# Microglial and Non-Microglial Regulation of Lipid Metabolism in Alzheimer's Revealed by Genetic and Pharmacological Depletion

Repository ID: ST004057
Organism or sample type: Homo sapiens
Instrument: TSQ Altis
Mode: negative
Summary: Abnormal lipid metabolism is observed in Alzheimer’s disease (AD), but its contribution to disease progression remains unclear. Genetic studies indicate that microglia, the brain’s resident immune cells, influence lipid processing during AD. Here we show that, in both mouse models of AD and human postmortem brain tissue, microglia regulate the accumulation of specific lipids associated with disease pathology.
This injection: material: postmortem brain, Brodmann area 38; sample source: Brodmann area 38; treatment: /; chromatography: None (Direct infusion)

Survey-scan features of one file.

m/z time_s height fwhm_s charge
663.8 2 8.8e4 10 -
981.4 3 7.4e4 5 -
780.3 4 8.8e4 6 -
934.9 4 6.5e4 12 -
719.9 4 6.2e4 9 -
898.0 4 5.5e4 9 -
925.2 4 4.9e4 7 -
813.1 4 4.9e4 6 -
997.5 5 5.4e4 11 -
983.9 5 4.3e4 6 -
754.0 6 9.5e4 6 -
820.1 6 9.3e4 5 -
626.7 6 9.2e4 8 -
824.8 6 9.1e4 6 -
665.7 6 8.8e4 20 -
642.5 6 8.6e4 6 -
876.3 6 6.2e4 6 -
620.4 6 5.4e4 4 -
749.0 6 1.6e5 3 -
844.2 6 9.3e4 3 1
685.9 6 9.0e4 10 -
627.8 6 6.9e4 10 -
941.7 6 5.3e4 6 -
981.0 6 5.1e4 6 -
881.3 6 4.3e4 6 -
605.9 7 7.9e4 19 -
603.8 7 7.9e4 6 -
755.6 7 7.9e4 4 -
753.1 7 7.9e4 6 -
932.7 7 6.8e4 16 -
860.0 7 6.3e4 5 -
961.4 7 5.7e4 14 -
943.2 7 4.9e4 10 -
940.0 7 4.3e4 5 -
659.4 8 9.7e4 50 -
624.9 8 8.9e4 11 -
724.2 8 7.6e4 9 -
881.9 8 5.8e4 5 -
623.7 8 5.5e4 9 -
931.2 8 4.3e4 6 -
